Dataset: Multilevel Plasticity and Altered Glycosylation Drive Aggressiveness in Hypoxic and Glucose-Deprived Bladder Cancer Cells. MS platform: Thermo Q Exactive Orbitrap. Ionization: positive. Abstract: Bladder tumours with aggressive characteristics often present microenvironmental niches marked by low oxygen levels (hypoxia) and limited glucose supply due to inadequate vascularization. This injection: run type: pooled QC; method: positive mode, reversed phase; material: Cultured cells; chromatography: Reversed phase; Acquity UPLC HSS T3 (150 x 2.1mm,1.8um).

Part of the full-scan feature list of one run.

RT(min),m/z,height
15.61,102.038,1.1e5
15.61,163.991,8.3e4
15.64,233.967,3.5e5
15.64,90.009,3.4e5
15.64,146.165,3.2e5
15.64,166.991,3.2e5
15.64,249.939,2.9e5
15.64,168.967,2.8e5
15.64,121.966,2.8e5
15.64,232.957,2.7e5
15.64,327.918,2.4e5
15.64,209.993,2.3e5
15.64,117.960,2.1e5
15.64,155.041,1.7e5
15.64,154.997,1.6e5
15.64,141.051,1.4e5
15.64,113.959,1.4e5
15.64,181.978,1.4e5
15.64,151.950,1.3e5
15.64,105.954,1.2e5
15.64,123.965,1.2e5
15.64,224.012,1.1e5
15.64,99.012,1.0e5
15.64,179.986,1.0e5
15.64,193.006,9.2e4
15.66,235.993,3.9e5
15.66,150.521,3.6e5
15.66,207.998,3.4e5
15.66,221.944,2.8e5
15.66,260.951,2.2e5
15.66,218.914,1.5e5
15.66,330.861,1.5e5
15.66,156.011,1.5e5
15.66,362.878,1.4e5
15.66,202.942,1.3e5
15.66,296.965,1.2e5
15.66,193.088,1.0e5
15.66,298.925,9.8e4
15.66,127.983,9.3e4
15.68,104.009,3.6e5
